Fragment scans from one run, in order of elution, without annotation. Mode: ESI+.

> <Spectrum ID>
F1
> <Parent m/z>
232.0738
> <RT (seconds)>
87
Peak	Product m/z	I
1	95.004	7
2	122.021	26
3	134.022	7
4	138.018	8
5	144.046	10
6	151.029	16
7	172.045	5
8	186.063	7
9	188.042	21
10	188.078	6
11	189.048	6
12	200.045	16
13	204.075	8
14	215.070	52
15	216.073	8
16	230.059	5
17	230.094	27
18	232.074	100
$$$$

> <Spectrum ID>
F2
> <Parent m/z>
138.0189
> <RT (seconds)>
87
Peak	Product m/z	I
1	93.983	12
2	94.020	10
3	96.000	35
4	111.998	36
5	120.005	100
6	121.007	4
7	123.028	9
8	124.022	4
9	136.039	8
10	138.019	11
$$$$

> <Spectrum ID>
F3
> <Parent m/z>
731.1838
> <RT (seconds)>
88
Peak	Product m/z	I
1	163.007	37
2	164.009	5
3	374.067	5
4	377.074	100
5	378.077	18
6	379.086	6
$$$$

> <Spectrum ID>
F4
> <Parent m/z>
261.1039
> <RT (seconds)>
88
Peak	Product m/z	I
1	98.931	83
2	107.007	100
3	108.007	18
4	109.009	15
5	116.945	58
6	120.041	13
7	134.961	30
8	136.039	52
9	144.993	14
10	148.077	14
11	152.973	15
12	154.040	38
13	155.048	24
14	160.045	18
15	163.008	37
16	216.076	16
17	259.125	32
18	261.107	29
$$$$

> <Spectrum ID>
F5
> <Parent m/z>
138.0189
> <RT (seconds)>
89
Peak	Product m/z	I
1	77.984	5
2	92.002	5
3	93.984	23
4	94.020	7
5	95.999	58
6	108.002	5
7	111.998	38
8	120.004	100
9	121.008	7
10	123.027	13
11	136.039	9
12	138.019	16
$$$$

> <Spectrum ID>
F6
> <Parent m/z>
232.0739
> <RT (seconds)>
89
Peak	Product m/z	I
1	95.003	6
2	104.006	4
3	122.021	20
4	134.023	8
5	138.020	6
6	144.045	8
7	151.028	12
8	172.045	6
9	186.063	8
10	188.043	23
11	188.078	4
12	189.048	6
13	200.044	17
14	204.075	7
15	215.069	36
16	216.071	5
17	230.094	25
18	232.074	100
$$$$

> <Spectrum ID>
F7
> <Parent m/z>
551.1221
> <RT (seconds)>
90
Peak	Product m/z	I
1	163.007	48
2	164.011	5
3	195.060	100
4	196.063	11
$$$$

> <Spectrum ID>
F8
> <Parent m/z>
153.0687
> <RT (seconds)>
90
Peak	Product m/z	I
1	72.887	16
2	80.001	21
3	94.018	31
4	95.014	15
5	106.024	26
6	107.018	53
7	108.026	39
8	109.035	72
9	110.019	15
10	120.029	18
11	121.036	23
12	122.021	16
13	122.046	13
14	123.030	12
15	125.031	35
16	134.022	34
17	135.054	100
18	137.047	34
$$$$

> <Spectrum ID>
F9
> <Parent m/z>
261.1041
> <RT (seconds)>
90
Peak	Product m/z	I
1	70.014	11
2	98.931	60
3	107.007	100
4	108.003	13
5	113.029	12
6	116.945	34
7	119.010	14
8	134.961	23
9	136.039	57
10	154.040	38
11	155.047	25
12	163.006	16
13	181.067	12
14	188.076	14
15	197.100	17
16	216.076	17
17	259.124	41
18	261.106	22
$$$$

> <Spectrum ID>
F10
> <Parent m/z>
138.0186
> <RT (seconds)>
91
Peak	Product m/z	I
1	75.969	4
2	77.985	4
3	92.002	4
4	93.983	16
5	94.018	6
6	95.999	50
7	98.931	4
8	111.998	48
9	120.005	100
10	121.007	5
11	122.019	4
12	123.029	8
13	138.018	22
$$$$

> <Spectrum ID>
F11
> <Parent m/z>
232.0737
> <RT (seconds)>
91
Peak	Product m/z	I
1	95.004	6
2	122.021	8
3	134.023	10
4	138.019	8
5	144.046	7
6	151.029	13
7	172.045	5
8	186.062	5
9	188.042	23
10	188.077	6
11	189.048	5
12	200.043	10
13	204.075	5
14	214.062	4
15	215.069	27
16	216.073	4
17	230.094	19
18	232.074	100
$$$$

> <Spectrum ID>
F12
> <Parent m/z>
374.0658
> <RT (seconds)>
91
Peak	Product m/z	I
1	135.007	8
2	144.993	9
3	163.007	100
4	164.010	12
5	165.022	5
6	195.061	6
7	273.008	4
$$$$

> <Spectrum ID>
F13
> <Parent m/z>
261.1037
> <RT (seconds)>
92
Peak	Product m/z	I
1	98.931	85
2	107.006	100
3	108.003	22
4	116.945	37
5	122.056	17
6	134.960	19
7	136.038	63
8	137.041	14
9	154.039	45
10	155.048	36
11	160.045	17
12	163.006	32
13	188.079	17
14	197.101	18
15	200.987	15
16	216.076	19
17	259.124	59
18	261.106	34
$$$$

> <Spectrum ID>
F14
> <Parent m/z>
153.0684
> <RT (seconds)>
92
Peak	Product m/z	I
1	80.001	20
2	80.985	22
3	90.902	12
4	106.022	13
5	107.019	23
6	108.026	24
7	109.035	48
8	110.020	19
9	121.036	12
10	122.022	13
11	123.029	18
12	123.051	14
13	125.032	28
14	133.037	14
15	134.023	23
16	135.056	100
17	136.037	13
18	137.047	22
$$$$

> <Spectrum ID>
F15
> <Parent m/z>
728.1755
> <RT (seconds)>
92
Peak	Product m/z	I
1	163.007	79
2	164.011	8
3	355.090	23
4	374.066	9
5	377.074	100
6	378.077	12
7	585.113	4
$$$$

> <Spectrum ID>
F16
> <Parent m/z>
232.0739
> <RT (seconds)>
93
Peak	Product m/z	I
1	95.004	9
2	122.021	8
3	134.022	14
4	138.018	8
5	144.045	9
6	151.029	18
7	175.033	3
8	186.062	5
9	188.042	28
10	188.079	5
11	189.049	7
12	200.043	12
13	204.075	6
14	215.069	30
15	216.041	5
16	216.073	4
17	230.095	20
18	232.074	100
$$$$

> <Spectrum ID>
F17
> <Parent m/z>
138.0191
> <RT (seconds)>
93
Peak	Product m/z	I
1	80.001	9
2	92.004	7
3	93.984	19
4	94.020	23
5	95.028	12
6	95.999	81
7	108.038	5
8	109.011	8
9	110.020	5
10	111.997	50
11	118.018	5
12	120.005	100
13	121.007	15
14	121.037	10
15	123.029	33
16	124.025	5
17	136.039	15
18	138.019	24
$$$$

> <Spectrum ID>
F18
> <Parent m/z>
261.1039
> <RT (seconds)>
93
Peak	Product m/z	I
1	95.999	11
2	98.931	48
3	107.007	100
4	116.945	22
5	119.010	15
6	120.040	13
7	122.058	11
8	134.960	16
9	136.039	71
10	154.040	33
11	155.047	35
12	162.058	11
13	163.006	15
14	188.076	17
15	202.061	10
16	216.077	13
17	259.124	59
18	261.103	17
$$$$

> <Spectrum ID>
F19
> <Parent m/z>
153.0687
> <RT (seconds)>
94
Peak	Product m/z	I
1	80.000	22
2	90.901	16
3	93.983	12
4	106.024	39
5	107.018	43
6	108.027	32
7	109.034	74
8	110.018	32
9	121.036	24
10	122.021	13
11	122.044	18
12	123.027	23
13	125.033	40
14	133.040	18
15	134.023	76
16	135.054	100
17	136.059	16
18	137.047	40
$$$$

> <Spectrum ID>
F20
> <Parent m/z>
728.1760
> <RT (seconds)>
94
Peak	Product m/z	I
1	163.007	87
2	164.011	11
3	355.090	22
4	356.093	4
5	374.065	9
6	377.074	100
7	378.077	13
8	585.112	4
$$$$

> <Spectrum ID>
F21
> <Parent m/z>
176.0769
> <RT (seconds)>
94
Peak	Product m/z	I
1	96.000	10
2	106.022	9
3	107.031	23
4	120.041	67
5	130.028	8
6	131.035	10
7	132.042	23
8	133.015	15
9	133.050	7
10	134.023	68
11	135.027	7
12	144.045	15
13	146.025	6
14	146.061	7
15	147.033	6
16	148.042	15
17	174.061	49
18	176.077	100
$$$$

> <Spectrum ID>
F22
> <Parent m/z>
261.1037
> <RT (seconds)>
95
Peak	Product m/z	I
1	91.007	14
2	98.931	58
3	107.007	100
4	108.005	20
5	116.945	31
6	119.008	14
7	134.960	20
8	135.008	17
9	136.039	65
10	154.040	51
11	155.045	20
12	163.008	21
13	188.074	14
14	197.100	16
15	202.059	18
16	216.076	17
17	259.125	76
18	261.103	26
$$$$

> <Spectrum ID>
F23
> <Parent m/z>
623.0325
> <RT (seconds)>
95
Peak	Product m/z	I
1	163.006	18
2	289.926	4
3	331.940	8
4	351.949	4
5	353.944	4
6	393.962	16
7	413.967	10
8	415.963	12
9	455.981	17
10	457.979	5
11	475.988	18
12	477.984	28
13	478.981	4
14	540.003	78
15	541.006	9
16	558.014	28
17	623.032	100
$$$$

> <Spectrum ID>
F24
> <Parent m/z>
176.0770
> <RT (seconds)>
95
Peak	Product m/z	I
1	96.000	14
2	106.022	11
3	107.030	21
4	108.039	6
5	120.041	88
6	121.045	7
7	130.027	13
8	131.033	7
9	132.044	31
10	133.015	11
11	134.023	92
12	135.027	7
13	144.045	17
14	146.062	6
15	147.033	8
16	148.042	12
17	174.062	48
18	176.077	100
$$$$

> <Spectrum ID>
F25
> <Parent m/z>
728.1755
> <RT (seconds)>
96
Peak	Product m/z	I
1	163.007	70
2	164.011	10
3	355.091	22
4	374.066	8
5	377.074	100
6	378.077	11
7	585.112	5
$$$$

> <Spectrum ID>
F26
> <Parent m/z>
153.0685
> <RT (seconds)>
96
Peak	Product m/z	I
1	80.000	12
2	95.003	7
3	106.022	10
4	107.018	12
5	108.025	13
6	109.033	21
7	110.018	31
8	121.036	8
9	122.022	11
10	122.045	8
11	123.052	8
12	125.032	16
13	126.016	16
14	134.023	100
15	135.025	9
16	135.055	44
17	136.039	12
18	137.047	13
$$$$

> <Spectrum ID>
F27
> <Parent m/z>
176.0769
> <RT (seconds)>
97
Peak	Product m/z	I
1	96.000	13
2	98.931	6
3	106.022	15
4	107.031	26
5	120.041	95
6	121.044	7
7	130.027	10
8	132.043	24
9	133.015	6
10	133.049	7
11	134.023	89
12	135.027	7
13	144.046	17
14	146.025	6
15	148.041	9
16	148.077	5
17	174.061	35
18	176.077	100
$$$$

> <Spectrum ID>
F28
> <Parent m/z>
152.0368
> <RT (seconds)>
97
Peak	Product m/z	I
1	80.001	14
2	106.021	6
3	107.022	14
4	107.028	17
5	109.035	10
6	110.018	34
7	111.020	7
8	122.020	6
9	123.027	7
10	125.033	7
11	126.016	19
12	134.023	100
13	135.028	8
14	135.055	29
15	137.046	13
16	150.059	8
17	150.094	10
18	152.037	26
$$$$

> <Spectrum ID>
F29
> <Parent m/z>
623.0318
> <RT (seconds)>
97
Peak	Product m/z	I
1	163.007	16
2	331.937	7
3	351.947	6
4	393.959	15
5	413.970	10
6	415.962	12
7	455.981	13
8	457.975	4
9	475.989	16
10	477.983	33
11	540.003	79
12	541.005	9
13	558.015	23
14	559.017	4
15	623.031	100
$$$$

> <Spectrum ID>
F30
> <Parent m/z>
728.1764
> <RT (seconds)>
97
Peak	Product m/z	I
1	163.007	78
2	164.011	7
3	355.090	17
4	374.067	6
5	377.074	100
6	378.077	12
7	585.113	5
$$$$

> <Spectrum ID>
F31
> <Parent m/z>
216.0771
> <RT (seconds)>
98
Peak	Product m/z	I
1	98.931	20
2	108.002	30
3	109.010	7
4	132.922	8
5	144.045	9
6	150.935	13
7	155.000	9
8	158.028	6
9	158.064	8
10	163.006	6
11	172.044	11
12	184.046	6
13	199.071	6
14	200.044	18
15	201.052	100
16	202.054	16
17	214.062	8
18	216.077	78
$$$$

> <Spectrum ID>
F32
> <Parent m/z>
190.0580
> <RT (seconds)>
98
Peak	Product m/z	I
1	80.984	79
2	107.032	22
3	120.040	31
4	122.022	20
5	129.054	26
6	131.026	25
7	133.015	37
8	144.046	42
9	145.045	20
10	146.025	63
11	147.034	50
12	148.042	30
13	160.044	30
14	161.043	19
15	162.058	27
16	188.044	32
17	188.079	43
18	190.058	100
$$$$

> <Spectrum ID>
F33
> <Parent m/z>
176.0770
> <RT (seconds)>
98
Peak	Product m/z	I
1	92.005	4
2	95.999	13
3	106.022	8
4	107.030	20
5	108.002	4
6	120.041	91
7	121.043	6
8	130.027	4
9	132.043	23
10	133.015	8
11	133.050	7
12	134.023	78
13	135.026	8
14	144.045	11
15	148.041	8
16	148.077	5
17	174.061	25
18	176.077	100
$$$$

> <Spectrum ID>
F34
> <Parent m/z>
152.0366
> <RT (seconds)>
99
Peak	Product m/z	I
1	80.001	4
2	106.022	4
3	107.029	6
4	108.001	6
5	109.034	6
6	110.018	30
7	122.021	7
8	126.017	13
9	134.023	100
10	135.027	5
11	135.055	7
12	152.036	22
$$$$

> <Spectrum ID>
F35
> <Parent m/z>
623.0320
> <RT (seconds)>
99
Peak	Product m/z	I
1	163.007	17
2	289.923	5
3	331.941	9
4	351.945	6
5	353.942	5
6	393.962	16
7	413.966	12
8	415.963	11
9	455.980	16
10	457.980	4
11	475.988	21
12	477.983	35
13	540.003	82
14	541.006	10
15	558.014	25
16	623.031	100
$$$$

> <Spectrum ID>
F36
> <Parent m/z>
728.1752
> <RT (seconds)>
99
Peak	Product m/z	I
1	163.007	77
2	164.010	8
3	355.090	21
4	374.066	7
5	377.074	100
6	378.077	12
7	585.114	4
$$$$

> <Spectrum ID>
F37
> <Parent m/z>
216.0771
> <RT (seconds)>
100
Peak	Product m/z	I
1	98.932	18
2	107.030	10
3	108.002	41
4	109.011	9
5	116.945	9
6	132.921	17
7	150.935	22
8	155.000	10
9	158.025	9
10	158.064	9
11	172.044	14
12	184.046	12
13	200.043	23
14	201.052	100
15	202.055	12
16	214.062	13
17	214.099	11
18	216.078	63
$$$$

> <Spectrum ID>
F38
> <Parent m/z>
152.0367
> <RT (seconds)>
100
Peak	Product m/z	I
1	80.001	5
2	107.029	7
3	108.001	6
4	110.018	36
5	111.998	5
6	126.016	18
7	134.023	100
8	135.027	8
9	135.053	4
10	152.036	25
$$$$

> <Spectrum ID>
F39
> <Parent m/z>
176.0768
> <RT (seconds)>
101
Peak	Product m/z	I
1	96.000	12
2	104.007	4
3	106.022	10
4	107.030	23
5	120.041	90
6	121.045	8
7	130.028	6
8	132.043	26
9	133.015	12
10	133.050	10
11	134.023	89
12	135.027	8
13	144.045	11
14	147.033	4
15	148.041	9
16	148.076	5
17	174.061	31
18	176.077	100
$$$$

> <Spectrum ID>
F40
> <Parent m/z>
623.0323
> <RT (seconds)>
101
Peak	Product m/z	I
1	163.007	16
2	289.925	4
3	331.937	9
4	351.947	6
5	393.961	14
6	413.969	11
7	415.964	10
8	455.981	15
9	457.976	5
10	475.988	18
11	477.984	37
12	540.003	79
13	541.005	9
14	558.013	31
15	623.032	100
$$$$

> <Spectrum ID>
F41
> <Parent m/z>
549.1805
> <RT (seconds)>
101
Peak	Product m/z	I
1	163.007	55
2	164.011	6
3	195.060	100
4	196.063	11
$$$$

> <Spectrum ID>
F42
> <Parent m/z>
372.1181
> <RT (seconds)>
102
Peak	Product m/z	I
1	116.993	6
2	135.007	13
3	144.992	12
4	163.007	100
5	164.010	10
6	165.022	4
7	177.025	7
8	178.028	5
9	190.058	7
10	208.072	4
11	273.010	8
$$$$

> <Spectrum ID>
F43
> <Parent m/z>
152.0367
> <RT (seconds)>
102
Peak	Product m/z	I
1	80.002	4
2	82.016	5
3	108.002	6
4	109.009	5
5	110.018	33
6	111.998	9
7	126.017	19
8	134.023	100
9	135.025	6
10	152.036	19
$$$$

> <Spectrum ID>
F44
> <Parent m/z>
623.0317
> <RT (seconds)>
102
Peak	Product m/z	I
1	163.006	19
2	289.928	5
3	331.941	8
4	351.947	7
5	353.944	4
6	377.074	5
7	393.960	15
8	395.957	5
9	413.968	11
10	415.964	11
11	455.980	16
12	475.986	19
13	477.983	28
14	540.003	86
15	541.005	11
16	558.014	31
17	623.031	100
$$$$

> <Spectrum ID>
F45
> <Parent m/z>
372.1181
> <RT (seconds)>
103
Peak	Product m/z	I
1	116.992	5
2	123.004	4
3	135.007	12
4	144.993	15
5	145.996	4
6	163.007	100
7	164.009	11
8	165.023	5
9	177.024	10
10	178.028	6
11	190.057	4
12	273.010	8
$$$$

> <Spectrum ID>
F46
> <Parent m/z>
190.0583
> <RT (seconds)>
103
Peak	Product m/z	I
1	80.985	40
2	110.018	23
3	117.020	18
4	118.024	18
5	120.041	22
6	122.021	42
7	133.014	26
8	136.038	19
9	144.046	62
10	146.025	33
11	146.061	19
12	147.032	51
13	160.043	23
14	162.060	27
15	164.037	22
16	188.042	24
17	188.079	43
18	190.057	100
$$$$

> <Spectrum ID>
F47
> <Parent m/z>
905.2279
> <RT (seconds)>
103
Peak	Product m/z	I
1	163.007	100
2	164.010	10
3	177.026	4
4	195.059	10
5	325.057	5
6	374.067	44
7	375.070	11
8	551.127	47
9	551.624	16
10	552.129	14
11	553.131	5
12	585.113	9
13	747.147	27
14	748.151	11
15	749.156	5
$$$$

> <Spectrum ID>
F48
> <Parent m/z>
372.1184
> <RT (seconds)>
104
Peak	Product m/z	I
1	116.993	6
2	135.007	12
3	144.993	16
4	145.997	5
5	163.007	100
6	164.010	9
7	165.022	6
8	177.025	11
9	178.029	8
10	254.997	4
11	273.010	6
$$$$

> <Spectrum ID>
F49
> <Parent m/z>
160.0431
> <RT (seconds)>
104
Peak	Product m/z	I
1	88.993	50
2	92.004	7
3	93.011	14
4	98.931	19
5	110.990	15
6	115.013	12
7	116.946	9
8	116.993	11
9	117.016	20
10	118.023	11
11	130.027	27
12	131.028	8
13	132.044	14
14	134.960	6
15	135.008	21
16	145.039	11
17	146.048	19
18	160.043	100
$$$$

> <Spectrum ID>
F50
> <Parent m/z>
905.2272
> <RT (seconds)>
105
Peak	Product m/z	I
1	163.007	100
2	164.012	7
3	195.060	11
4	325.058	7
5	374.066	51
6	375.073	8
7	551.127	44
8	551.625	17
9	552.130	13
10	552.628	5
11	585.115	8
12	747.149	26
13	748.151	10
14	749.153	6
$$$$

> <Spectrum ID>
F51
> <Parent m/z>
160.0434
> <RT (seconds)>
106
Peak	Product m/z	I
1	80.985	9
2	88.992	31
3	93.011	11
4	98.932	9
5	105.028	6
6	110.990	10
7	115.014	7
8	116.946	4
9	116.993	9
10	117.017	24
11	118.024	8
12	130.027	36
13	131.033	11
14	132.043	12
15	135.008	4
16	145.040	6
17	146.050	7
18	160.043	100
$$$$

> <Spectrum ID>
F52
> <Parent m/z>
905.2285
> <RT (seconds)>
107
Peak	Product m/z	I
1	163.007	100
2	164.011	10
3	195.060	10
4	325.055	6
5	355.088	5
6	374.066	59
7	375.069	9
8	517.136	5
9	551.124	55
10	551.623	23
11	552.128	19
12	552.625	5
13	553.144	6
14	567.096	5
15	585.112	8
16	747.147	36
17	748.151	14
18	749.164	6
$$$$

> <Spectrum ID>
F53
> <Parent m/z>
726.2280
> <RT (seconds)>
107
Peak	Product m/z	I
1	163.007	100
2	164.010	11
3	355.091	13
4	377.074	42
5	585.113	5
$$$$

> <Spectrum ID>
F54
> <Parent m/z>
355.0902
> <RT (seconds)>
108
Peak	Product m/z	I
1	135.007	16
2	144.993	12
3	163.007	100
4	164.010	9
$$$$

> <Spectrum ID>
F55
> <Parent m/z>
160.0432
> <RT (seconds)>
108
Peak	Product m/z	I
1	80.000	4
2	80.985	9
3	88.992	34
4	93.012	8
5	98.931	9
6	110.989	11
7	115.014	9
8	116.945	7
9	116.993	8
10	117.016	22
11	118.024	11
12	130.027	54
13	131.034	7
14	132.042	16
15	135.008	12
16	145.042	8
17	146.049	8
18	160.043	100
$$$$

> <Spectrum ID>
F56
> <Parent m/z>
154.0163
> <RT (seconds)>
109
Peak	Product m/z	I
1	78.972	6
2	90.901	5
3	93.984	36
4	108.032	5
5	110.018	10
6	111.998	100
7	121.983	6
8	123.028	4
9	134.023	24
10	135.025	5
11	135.055	5
12	139.998	5
13	152.036	6
14	152.073	7
$$$$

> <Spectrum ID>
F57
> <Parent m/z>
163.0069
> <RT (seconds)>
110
Peak	Product m/z	I
1	62.970	5
2	88.992	100
3	89.995	8
4	96.000	4
5	105.002	5
6	107.006	5
7	116.994	30
8	117.997	5
9	118.022	6
10	134.023	7
11	135.007	32
12	144.993	5
13	145.040	4
14	146.048	7
15	148.041	4
16	161.045	7
17	161.076	6
18	163.007	7
$$$$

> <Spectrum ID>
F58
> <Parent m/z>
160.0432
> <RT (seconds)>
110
Peak	Product m/z	I
1	80.001	4
2	80.986	8
3	88.992	45
4	93.011	10
5	98.931	11
6	110.990	12
7	115.013	7
8	116.946	6
9	116.993	11
10	117.017	27
11	118.022	9
12	130.027	41
13	131.033	7
14	132.042	13
15	135.007	11
16	145.041	8
17	146.049	15
18	160.043	100
$$$$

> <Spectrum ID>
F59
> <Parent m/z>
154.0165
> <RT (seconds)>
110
Peak	Product m/z	I
1	72.886	5
2	75.968	5
3	78.973	7
4	80.986	6
5	90.902	6
6	93.983	37
7	108.004	7
8	109.033	4
9	110.018	13
10	111.999	100
11	113.000	6
12	126.015	6
13	134.023	31
14	135.054	7
15	137.047	6
16	139.996	6
17	152.037	6
18	152.072	11
$$$$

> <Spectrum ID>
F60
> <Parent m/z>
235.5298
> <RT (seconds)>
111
Peak	Product m/z	I
1	98.931	10
2	108.003	13
3	109.012	11
4	116.945	10
5	124.952	18
6	135.006	24
7	142.965	19
8	144.993	13
9	150.935	14
10	160.042	12
11	160.981	16
12	163.007	100
13	177.026	14
14	184.985	12
15	191.053	13
16	230.997	13
17	233.078	9
18	233.107	9
$$$$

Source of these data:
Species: Pseudomonas fluorescens
Mass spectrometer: impact HD
Run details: extract: 50% methanol in water; time: day 2; material: ground coffee culture extract
Project: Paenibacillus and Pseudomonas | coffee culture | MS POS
